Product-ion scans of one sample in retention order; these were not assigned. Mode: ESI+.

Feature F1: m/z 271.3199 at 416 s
peak_mz	relative abundance
129.9523	373
145.0130	710
152.9399	430
161.0633	999
163.0251	439
171.0322	411
183.0726	458
189.0383	336
207.0520	458
227.0652	523
231.0735	439
233.0670	681
233.1258	476
250.8998	430
252.1606	495
271.3186	233

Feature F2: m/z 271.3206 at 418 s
peak_mz	relative abundance
121.1030	242
124.9904	382
139.8909	369
145.0156	305
145.0348	267
167.0042	369
183.0740	274
186.9387	261
191.1737	274
192.0110	255
205.9786	293
218.8530	293
230.1504	999
233.0696	611
243.1064	255
250.9212	325
252.0571	286
252.2025	255

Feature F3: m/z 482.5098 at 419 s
peak_mz	relative abundance
133.0862	80
177.1115	63
183.2083	23
221.1367	27
239.1513	28
271.2615	36
283.1757	429
284.1790	62
315.2910	29
465.3787	999
466.3828	280
467.3817	51

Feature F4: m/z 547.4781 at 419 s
peak_mz	relative abundance
233.0664	51
233.2101	50
318.2088	50
327.2268	44
340.2355	46
346.2245	47
415.2760	58
465.3696	53
465.4274	60
471.3562	53
472.3599	49
487.3517	56
489.1736	49
503.3280	60
504.3292	47
515.2795	46
529.4634	46
545.4026	999

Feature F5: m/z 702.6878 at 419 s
peak_mz	relative abundance
133.0821	612
158.9598	999
173.0936	562
226.9512	599
259.0418	650
280.0729	587
286.3107	574
310.2164	550
414.6761	512
421.3616	637
426.0989	537
430.2079	574
443.3398	512
539.3575	537
635.7571	624
675.8800	587
685.4941	599
699.8953	624

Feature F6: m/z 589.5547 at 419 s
peak_mz	relative abundance
109.0992	569
226.9506	569
233.0646	511
243.1063	511
261.1341	523
296.1921	802
306.1783	500
328.3181	709
333.2034	523
431.3601	511
433.2880	569
444.2661	546
465.3802	546
509.4201	500
520.0466	627
547.3519	999
560.4467	534
563.3616	616

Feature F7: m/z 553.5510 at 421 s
peak_mz	relative abundance
133.0857	343
134.0905	59
177.1102	456
178.1113	85
183.2080	96
221.1372	159
265.1611	111
283.1736	130
309.1906	97
315.2865	206
327.2026	135
353.2138	67
371.2270	999
372.2320	367
373.2451	81
403.3325	61
487.3571	108
551.3560	61

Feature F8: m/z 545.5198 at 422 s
peak_mz	relative abundance
145.0131	513
145.0970	610
177.1141	638
225.2093	596
268.9699	527
269.1788	513
301.2060	527
303.1498	624
335.0547	693
340.7054	596
415.2708	999
465.3788	888
485.8654	583
499.4589	596
503.3199	804
529.3581	596
538.5167	610
543.4030	527

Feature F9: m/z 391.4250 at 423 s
peak_mz	relative abundance
133.0829	91
147.0835	21
151.0944	52
175.0572	22
177.1109	53
195.1214	631
196.1282	53
300.9160	20
321.1042	22
333.3004	33
345.3081	22
377.3258	999
378.3309	100

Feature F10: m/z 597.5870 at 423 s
peak_mz	relative abundance
133.0844	999
134.0854	255
141.1611	190
177.1115	914
183.2093	422
184.2127	219
221.1381	479
222.1430	250
271.2673	224
272.2619	214
315.2899	330
353.2239	265
371.2315	188
415.2542	831
416.2615	368
465.3871	198
531.3780	546
595.3826	422

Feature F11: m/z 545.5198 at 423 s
peak_mz	relative abundance
121.0899	849
189.0530	749
215.1218	799
257.1432	683
265.9633	666
319.0540	766
323.1329	666
327.2079	766
338.8425	916
397.1667	916
412.6974	832
431.2654	832
436.2423	799
442.2933	716
448.9592	683
455.8492	816
517.0023	666
543.3795	999

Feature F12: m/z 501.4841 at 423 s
peak_mz	relative abundance
111.0805	569
163.1160	550
189.0440	509
233.0705	509
319.1358	490
327.2233	410
371.2448	750
391.6622	420
399.2394	430
414.2897	550
422.8893	450
459.2932	839
459.3479	509
463.0227	430
474.6897	430
498.7125	500
499.2903	440
499.3601	999

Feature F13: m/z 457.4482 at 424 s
peak_mz	relative abundance
119.0860	694
156.0706	610
166.0567	624
217.0699	652
239.1670	610
245.1802	583
275.1137	736
296.1924	597
319.9539	763
349.1830	597
377.3205	527
397.1826	569
400.0070	680
409.2245	624
415.0250	597
455.2385	569
455.3394	999
455.8789	736

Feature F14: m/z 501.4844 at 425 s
peak_mz	relative abundance
163.1491	671
193.0879	596
221.1906	656
232.9916	641
239.1436	582
239.1640	909
257.1753	686
291.1189	596
341.1871	596
360.8650	999
365.3010	641
371.9098	611
387.2526	611
397.1629	611
413.2880	596
415.1832	746
459.2955	895
485.3705	596

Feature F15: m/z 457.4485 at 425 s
peak_mz	relative abundance
113.9637	543
175.1285	543
217.1081	585
225.1529	543
239.1681	643
245.1211	614
283.1909	600
283.2104	814
286.8704	557
327.2270	543
337.2257	585
361.3339	600
365.8222	543
377.3231	700
389.2582	600
433.2790	999
455.2590	571
455.3320	685

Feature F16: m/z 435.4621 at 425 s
peak_mz	relative abundance
117.0968	23
133.0860	56
151.0934	26
177.1099	75
183.2107	34
194.8087	24
195.1246	33
221.1371	31
239.1485	717
240.1556	45
271.2617	34
281.1331	21
312.0734	24
315.2936	39
365.1071	23
421.3523	999
422.3515	76
433.2903	31

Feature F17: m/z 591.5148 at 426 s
peak_mz	relative abundance
159.1407	43
183.2114	46
233.0736	48
259.0806	43
293.2514	43
316.1924	48
327.2065	49
347.1783	45
415.2775	144
425.2332	52
433.2222	45
451.3446	46
515.3963	109
545.1406	46
547.3491	108
548.3506	47
550.8931	50
589.4273	999

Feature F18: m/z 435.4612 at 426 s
peak_mz	relative abundance
113.1332	40
114.1358	39
120.9739	33
133.0875	202
177.1105	64
183.2116	77
195.1194	34
221.1383	74
239.1491	737
240.1480	57
301.9008	41
315.2859	37
377.3336	38
411.4172	40
421.3521	999
422.3546	194
422.4149	35
433.2914	81

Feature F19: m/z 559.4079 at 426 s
peak_mz	relative abundance
133.0874	558
137.1091	432
177.1090	414
265.1561	396
283.1987	558
288.9129	405
293.1833	396
356.9034	432
372.0863	405
400.3376	423
424.8927	432
440.3405	720
440.3707	468
479.3104	450
489.3766	999
491.9153	423
528.4755	468
528.7546	405

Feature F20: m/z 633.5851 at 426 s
peak_mz	relative abundance
105.0741	277
175.0901	321
175.9510	258
258.2808	308
292.9005	308
323.2869	327
362.9254	402
430.9309	264
434.1421	264
450.9305	258
509.4027	270
511.2861	283
535.3683	352
553.4179	270
563.2819	283
591.3792	999
630.7957	327
631.4247	817

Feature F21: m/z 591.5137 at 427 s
peak_mz	relative abundance
161.0666	53
253.0785	54
277.1017	56
303.2782	47
340.2246	47
359.3016	48
379.9144	50
411.3645	50
429.4944	46
441.3354	52
459.3023	48
460.2310	47
515.3856	175
516.3943	125
547.3510	118
588.7814	55
589.4280	999
591.5125	68

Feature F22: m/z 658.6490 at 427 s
peak_mz	relative abundance
133.0853	448
151.0995	340
195.1281	238
207.1396	254
221.1273	265
239.9368	308
335.2552	259
459.2651	254
508.2444	259
509.2452	243
526.2089	243
529.2211	254
563.3477	248
583.3191	248
641.4855	999
655.4916	378
656.3125	524
656.4882	238

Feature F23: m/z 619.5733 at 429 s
peak_mz	relative abundance
141.0558	67
142.9342	79
167.1070	64
199.9577	65
277.2100	78
322.2571	75
355.2698	79
362.7268	70
401.0582	72
458.8319	73
485.2607	145
497.3779	104
498.3963	79
502.7998	68
537.3724	129
583.3238	65
616.4700	110
617.3309	999

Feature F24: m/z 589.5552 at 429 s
peak_mz	relative abundance
177.1088	589
186.0121	589
223.8052	653
246.0532	487
343.9416	640
345.2528	538
429.3582	487
441.3312	628
463.2538	512
509.3888	551
510.4320	960
511.4319	564
516.8030	512
527.5516	564
531.3842	551
547.3550	999
586.8854	602
587.4185	768

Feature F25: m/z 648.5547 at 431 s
peak_mz	relative abundance
98.0960	345
138.0870	310
161.0919	245
200.9438	275
365.2971	397
399.2514	245
417.2901	257
421.1277	304
466.3837	304
467.4003	286
468.3903	397
475.2232	292
484.3902	999
553.2493	257
628.4337	275
645.3990	269
646.3929	304
646.4304	374

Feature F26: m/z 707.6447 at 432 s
peak_mz	relative abundance
134.0853	806
135.0016	645
142.9456	951
181.0041	886
297.2376	725
406.9332	677
421.1111	628
421.3606	677
422.3533	693
470.8305	951
529.8071	645
582.1950	645
616.9295	677
638.1879	693
651.0193	999
665.7947	725
666.4264	757
705.4232	677

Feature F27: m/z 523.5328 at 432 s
peak_mz	relative abundance
82.0148	58
133.0863	97
177.1080	95
183.2071	72
239.1471	78
240.1434	49
265.1568	81
315.2857	114
327.2013	243
363.2462	68
378.3221	48
384.3173	69
479.2306	121
480.2270	48
497.2461	79
507.4193	54
509.4047	999
510.4035	169

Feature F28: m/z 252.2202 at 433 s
peak_mz	relative abundance
100.9883	154
126.0419	218
135.0617	162
139.0471	999
145.0182	214
160.0530	226
161.0640	474
162.0619	261
185.1122	235
189.0414	201
204.9119	154
207.0556	205
214.0928	192
215.0648	286
230.1637	265
233.0704	179
236.9718	231
237.9468	179

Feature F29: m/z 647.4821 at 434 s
peak_mz	relative abundance
169.1978	500
177.1093	490
292.0905	463
301.2718	426
307.1890	435
323.2330	509
382.1983	490
429.2841	435
464.2694	453
466.3918	676
507.3387	444
527.3872	999
528.3890	786
567.4200	527
576.4020	592
582.7954	564
588.3084	472
645.3918	712

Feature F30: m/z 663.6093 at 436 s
peak_mz	relative abundance
149.0204	50
152.1064	54
195.1216	60
265.0749	53
285.2851	67
294.9471	46
350.9028	47
377.3203	49
460.8501	50
485.2542	64
512.7986	54
541.4107	70
552.7390	54
565.4749	61
591.2511	49
660.4136	68
661.3556	999
661.4366	56

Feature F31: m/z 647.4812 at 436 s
peak_mz	relative abundance
177.1141	313
203.0477	460
262.9185	320
311.2512	300
376.3277	333
381.2536	280
440.8465	320
475.8174	306
527.3893	426
528.3882	473
567.4271	380
568.7728	360
575.4166	333
582.2238	293
600.4502	273
609.0130	286
645.4040	999
647.4759	413

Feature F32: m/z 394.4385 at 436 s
peak_mz	relative abundance
106.9979	48
133.0875	92
134.1015	49
135.0964	46
151.0943	57
177.1084	112
194.8085	59
195.1217	999
196.1212	115
230.1573	49
257.0730	50
267.9333	50
315.2906	48
333.2943	59
345.6633	53
377.3239	781
378.3281	225
379.3293	44

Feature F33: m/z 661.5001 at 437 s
peak_mz	relative abundance
121.0702	610
133.0850	566
153.0601	522
158.9649	577
177.1062	577
226.9507	644
279.1448	544
377.3188	832
378.3325	644
419.1006	555
459.3010	621
541.3976	544
541.4313	999
542.4305	533
609.8286	644
642.4498	865
658.3609	965
659.5287	577

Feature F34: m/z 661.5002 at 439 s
peak_mz	relative abundance
133.0798	687
142.9415	718
159.0827	999
195.0139	749
220.9388	968
226.9506	671
284.3177	702
315.1314	733
371.1575	702
395.1781	749
485.2645	702
531.2549	702
541.4310	687
558.4180	843
595.0790	702
658.3365	733
658.4981	999
659.4258	687

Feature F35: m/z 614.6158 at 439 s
peak_mz	relative abundance
133.0854	380
157.9879	298
174.0267	321
257.2478	350
258.2353	373
263.1894	328
270.0576	395
309.1762	291
315.2855	447
345.8998	313
371.2226	328
391.1224	358
415.2515	336
447.2570	298
493.1598	328
597.4568	999
598.4554	306
609.1304	313

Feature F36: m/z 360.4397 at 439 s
peak_mz	relative abundance
133.0593	179
135.1009	174
163.8256	197
165.0504	183
180.0815	179
226.9508	174
242.2847	206
252.0126	197
268.2985	999
268.3371	170
269.3038	605
291.1625	202
294.9366	174
326.1907	188
358.3665	174

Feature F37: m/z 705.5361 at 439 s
peak_mz	relative abundance
158.9698	814
184.1036	758
221.1399	851
230.9154	758
253.1605	944
294.9332	758
325.9464	758
361.0710	999
366.9223	962
430.9115	888
496.1380	870
498.8986	777
562.7617	888
626.3200	980
639.7164	851
657.7529	796
687.3393	906
688.3673	832

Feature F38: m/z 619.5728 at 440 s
peak_mz	relative abundance
156.0332	899
158.9622	999
170.0909	959
232.9274	939
259.0865	920
285.0866	799
342.8204	920
424.1459	979
463.2791	959
471.0676	839
515.2567	819
545.3906	879
550.2012	839
554.4332	859
605.1542	839
605.2227	959
616.3510	959
617.3344	939

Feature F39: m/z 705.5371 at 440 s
peak_mz	relative abundance
128.9557	300
226.9565	338
253.1099	376
298.9276	330
314.1114	307
320.1030	269
323.2542	269
375.0970	353
430.9136	522
466.2303	338
509.3480	338
527.9854	284
536.9708	346
585.4327	999
597.7905	315
605.4822	292
621.3900	300
692.4715	307

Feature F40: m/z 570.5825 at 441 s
peak_mz	relative abundance
133.0867	302
158.9673	137
177.1127	170
183.0011	117
205.1225	125
211.1362	127
226.9436	119
261.8611	132
291.2168	147
315.2818	132
338.9739	132
353.8757	125
371.2242	760
372.2273	198
458.8911	135
465.3751	175
553.4307	999
554.4310	341

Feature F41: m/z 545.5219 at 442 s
peak_mz	relative abundance
91.0555	864
145.0154	826
200.0982	922
210.1197	922
282.1745	864
292.8728	807
314.8488	845
328.2278	999
334.7851	960
389.1455	960
441.3308	807
485.3477	960
501.2345	845
534.3182	826
540.3188	864
542.6570	845
542.8394	980
543.7932	980

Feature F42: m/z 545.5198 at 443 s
peak_mz	relative abundance
91.0516	460
131.0701	309
149.0614	266
166.0922	279
197.1563	309
220.9321	279
233.1246	260
236.1328	303
255.1427	339
327.1865	254
415.2915	291
435.8091	242
447.7826	315
460.1019	248
465.3837	254
514.3215	242
542.8452	999
543.3629	382

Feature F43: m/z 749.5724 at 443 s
peak_mz	relative abundance
265.9676	720
316.2835	704
335.1561	753
345.8401	655
406.0778	671
416.8663	720
427.2901	720
430.9160	803
466.3801	688
583.7455	720
586.7637	704
589.4466	934
629.4536	999
630.4739	688
666.7692	655
674.1832	884
675.2427	655
735.4453	769

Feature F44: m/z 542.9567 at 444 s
peak_mz	relative abundance
174.1394	614
210.1079	600
213.1501	585
233.1124	628
269.9428	557
324.8943	571
349.1747	671
375.2353	585
377.1959	542
383.6731	600
407.1250	557
427.0804	628
441.3303	557
458.9332	542
459.9525	542
500.3790	714
540.4467	999
541.4518	700

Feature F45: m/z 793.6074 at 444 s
peak_mz	relative abundance
158.9571	464
221.9720	505
226.9504	999
281.8902	404
285.0426	383
329.0861	515
415.2470	404
430.2278	444
452.1893	414
492.8809	676
508.8043	383
526.8196	454
583.8467	383
590.8292	424
629.8649	404
640.8184	424
695.5005	404
738.7462	404

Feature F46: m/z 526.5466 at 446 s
peak_mz	relative abundance
133.0849	230
177.1084	112
179.1183	72
183.2102	116
223.1587	74
233.0845	74
265.1028	92
265.1612	76
327.2017	665
328.2000	169
329.2946	72
471.8738	84
509.4051	999
510.4060	396
511.4041	97
523.3019	426
523.8079	419
524.3157	272

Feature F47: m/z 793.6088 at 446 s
peak_mz	relative abundance
141.1592	655
158.9617	718
180.0702	655
226.9511	999
249.1455	889
265.9653	624
381.2441	686
399.2136	765
431.9205	640
528.8708	624
578.7217	686
618.3510	874
656.8170	765
660.8466	843
716.9824	858
722.4860	733
727.4631	609
779.7397	671

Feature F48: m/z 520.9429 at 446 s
peak_mz	relative abundance
91.0627	676
175.0986	620
177.1213	591
196.0900	633
230.9267	647
271.1531	774
303.2283	816
315.2821	591
342.9923	647
375.2036	591
441.3042	605
444.3073	999
456.7353	676
489.8804	647
518.3353	633
518.3737	577
518.8699	633
519.3214	887

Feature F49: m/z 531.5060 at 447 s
peak_mz	relative abundance
91.0585	190
199.0901	138
239.1526	190
283.1756	112
306.1615	147
321.1191	130
345.2310	115
367.0753	130
373.2078	115
392.9864	115
416.0672	118
424.9129	161
465.3756	147
490.3183	130
515.4012	112
528.9824	144
529.2762	999
529.4023	423

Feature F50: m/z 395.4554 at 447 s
peak_mz	relative abundance
95.0855	296
110.1022	255
131.0818	238
145.1023	493
147.1153	541
149.1283	264
159.1153	361
173.1325	232
185.1302	213
187.1450	306
195.1234	290
199.1406	248
215.1753	267
241.1958	216
329.3416	213
377.3286	725
378.3286	232
393.2086	999

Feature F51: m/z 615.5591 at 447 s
peak_mz	relative abundance
159.0010	749
159.1089	999
197.9743	978
265.2343	895
317.1203	999
318.1381	999
399.2035	812
433.2094	812
478.3334	812
511.2177	978
529.1975	854
533.4216	812
545.3903	770
612.3605	770
612.4247	812
613.2828	916
613.3217	978
613.5576	833

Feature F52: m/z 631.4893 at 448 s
peak_mz	relative abundance
201.0967	49
222.1924	50
344.0487	46
349.1718	44
411.3004	53
430.9178	69
453.3512	283
454.3582	102
469.3567	98
511.3954	999
511.4814	50
512.4006	325
513.4031	73
549.3795	44
559.7912	50
628.4072	46
628.6466	44
629.3941	45

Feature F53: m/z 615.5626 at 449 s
peak_mz	relative abundance
187.1489	799
195.2094	853
203.0455	799
207.1345	908
247.2099	726
254.0643	799
262.1968	872
288.2776	872
325.1140	999
388.2043	744
395.3698	944
396.3658	726
404.8524	726
415.2434	744
589.7944	781
591.1191	744
598.4514	763
613.3397	763

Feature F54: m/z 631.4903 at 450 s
peak_mz	relative abundance
138.0880	46
181.1251	44
222.1980	44
223.1303	41
262.9250	42
300.9919	42
362.9224	68
427.3311	41
453.3546	234
454.3606	103
469.3524	73
503.8428	43
511.3952	999
512.3964	265
513.3998	113
514.4073	64
569.1979	41
629.3778	70

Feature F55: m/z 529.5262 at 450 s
peak_mz	relative abundance
129.9867	852
142.9379	999
143.9376	819
221.1419	737
233.0585	721
259.9523	852
273.1830	835
289.2543	803
303.2399	754
309.2078	770
365.3039	639
410.3230	770
410.3553	901
425.3278	721
426.3322	639
448.4816	918
481.2437	688
527.3762	655

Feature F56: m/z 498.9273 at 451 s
peak_mz	relative abundance
149.0988	370
155.0661	253
195.2147	230
206.9424	253
223.1333	264
226.9517	460
294.9470	275
321.6891	298
397.1975	298
405.3498	999
428.8461	253
433.3326	241
441.8528	247
458.9329	236
461.1521	247
485.3612	326
496.3630	286
496.7753	241

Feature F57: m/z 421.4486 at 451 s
peak_mz	relative abundance
132.0956	68
133.0840	310
134.0939	84
151.0940	135
177.1099	175
183.2113	72
200.2195	100
217.9295	98
221.1341	77
233.7390	79
239.1469	999
240.1512	156
240.1770	79
315.2968	77
353.8748	79
357.1989	70
379.2578	72
419.2047	70

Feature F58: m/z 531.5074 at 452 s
peak_mz	relative abundance
142.9353	152
156.0759	51
281.0789	63
310.2122	52
346.1692	50
370.3213	51
371.8621	50
398.8918	52
425.3254	53
426.3478	56
449.3177	50
450.3072	51
452.2430	56
464.2543	59
498.5099	50
529.2745	999
529.4034	86
529.8254	58

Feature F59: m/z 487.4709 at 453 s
peak_mz	relative abundance
149.1352	232
158.9705	309
217.0906	243
227.2394	447
275.1366	237
286.2873	243
306.0111	254
362.1087	237
376.9293	243
405.3528	999
415.9850	248
418.8835	237
449.7802	237
453.2218	265
484.3608	254
485.1855	243
485.7827	243
485.8157	276

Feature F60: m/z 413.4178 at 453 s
peak_mz	relative abundance
128.9158	739
185.1316	979
187.0574	959
213.0579	799
234.9394	979
327.0500	879
336.2938	999
354.2910	799
357.9821	999
371.1625	819
411.3553	919
411.3917	759

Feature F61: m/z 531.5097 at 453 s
peak_mz	relative abundance
107.0069	93
142.9389	113
147.1010	79
158.0786	79
173.0810	103
226.9479	79
303.1324	87
342.1978	83
387.1927	95
391.1100	93
392.9696	87
399.3218	93
409.3238	131
410.3311	77
441.3759	79
529.2810	999
529.3645	111
529.8097	97

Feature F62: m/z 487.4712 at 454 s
peak_mz	relative abundance
113.1312	263
140.9644	253
169.1950	231
176.9506	231
177.1121	231
183.0287	275
187.0834	236
216.9266	307
285.2813	275
295.1863	253
344.3288	242
351.9245	225
405.3596	999
406.3531	478
419.2993	225
455.3256	286
481.0650	263
485.2968	286

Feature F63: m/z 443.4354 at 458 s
peak_mz	relative abundance
128.0611	389
146.9974	338
304.8811	264
305.0444	264
311.1563	294
321.1221	419
330.9589	404
345.0418	345
365.2052	374
372.2583	279
399.3658	323
402.7648	411
409.2437	308
410.6578	360
413.4083	294
441.2705	999
441.3036	632
441.7620	397

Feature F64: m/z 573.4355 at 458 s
peak_mz	relative abundance
126.9423	486
148.1189	541
270.9940	680
273.2029	680
283.2789	500
375.8448	527
381.2259	513
387.1069	624
418.8839	486
443.3976	513
446.1420	610
453.3470	999
493.3498	500
508.8083	486
553.4064	721
571.3268	624
571.3747	638
571.4885	638

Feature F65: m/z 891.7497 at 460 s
peak_mz	relative abundance
127.0385	725
135.0022	628
207.1484	789
219.1682	628
226.9471	725
227.9561	854
259.1251	725
294.9365	677
348.9814	660
531.2256	660
551.2874	741
647.8926	741
668.2632	999
739.3657	644
817.3068	693
825.8731	677
887.6069	967
888.6089	725

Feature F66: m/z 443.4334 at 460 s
peak_mz	relative abundance
133.0901	694
138.0852	728
145.1000	728
179.0848	661
194.1180	999
219.1416	627
256.8114	897
267.1554	694
275.1200	694
286.6981	711
294.2023	627
308.8823	661
315.2089	711
327.1758	627
412.2394	796
425.3260	745
440.3063	677
441.7563	728

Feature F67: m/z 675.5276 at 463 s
peak_mz	relative abundance
186.9966	344
273.1868	406
289.1398	344
291.1802	390
378.1557	359
464.8307	383
511.3973	578
520.2957	344
523.0360	398
542.9393	375
555.4191	999
557.4446	515
596.4288	414
643.4299	359
651.1041	351
661.4391	359
663.2849	344
672.4945	375

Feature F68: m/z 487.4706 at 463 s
peak_mz	relative abundance
217.0969	438
227.2362	449
255.1756	595
305.1630	561
342.9056	460
353.1504	449
363.1704	438
391.9495	449
393.6925	561
410.8640	460
422.8480	539
431.1823	494
442.0418	438
485.1096	999
485.1479	550
485.2926	483
485.3431	438
485.7815	460

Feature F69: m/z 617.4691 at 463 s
peak_mz	relative abundance
195.0594	441
196.9788	463
203.1363	526
226.9573	673
235.1504	421
244.1008	473
294.9099	663
399.1238	557
409.3208	483
430.9261	441
437.2315	452
466.1099	452
495.2474	526
497.3746	872
598.3883	557
614.2574	494
614.4053	589
615.4222	999

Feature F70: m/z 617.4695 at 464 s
peak_mz	relative abundance
223.0856	329
254.1018	315
273.0677	402
283.1748	429
319.2667	342
397.2607	315
414.8331	395
415.8956	355
487.3491	362
497.3851	999
498.3748	624
499.3981	322
513.3825	302
518.8068	375
518.9654	308
614.2953	302
614.3580	510
614.5123	355

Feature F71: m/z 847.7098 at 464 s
peak_mz	relative abundance
91.0525	672
226.9532	999
324.0378	844
393.2614	672
403.9593	740
510.1461	672
531.9092	895
624.2776	740
648.8705	948
667.5433	706
710.9210	706
739.2359	706
753.8273	792
780.8561	740
792.5872	913
807.9819	723
843.5472	723
844.5480	827

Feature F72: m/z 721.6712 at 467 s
peak_mz	relative abundance
158.9661	86
163.1189	98
226.9516	83
309.1024	75
323.0247	98
387.0279	83
558.4346	70
562.2874	70
583.3304	71
595.0618	71
601.4616	90
650.3356	73
655.3586	85
658.8320	73
693.2956	71
719.4003	999
719.5197	134
719.9147	80

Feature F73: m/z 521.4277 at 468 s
peak_mz	relative abundance
197.1597	48
223.0735	47
248.1549	46
283.1579	71
299.1475	48
327.1972	53
348.0600	51
365.3072	51
410.9272	77
423.3365	78
424.3454	83
436.8723	46
441.3553	999
442.3531	200
442.8063	46
443.3616	120
518.7883	97
519.4048	50

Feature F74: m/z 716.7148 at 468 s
peak_mz	relative abundance
133.0786	542
221.1372	518
243.9322	456
306.8990	740
326.0680	530
333.1809	481
406.8354	518
471.1523	493
486.4470	493
512.7782	481
537.2776	456
543.3162	691
551.2170	481
599.4525	542
600.4550	506
617.4594	875
618.4712	999
631.3316	592

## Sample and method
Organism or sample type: Cyanobacteria
Instrument: maXis
Preparation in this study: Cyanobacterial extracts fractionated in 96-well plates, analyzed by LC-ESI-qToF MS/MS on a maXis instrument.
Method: LC-ESI-qToF MS/MS, maXis
Dataset: Cyanobacteria
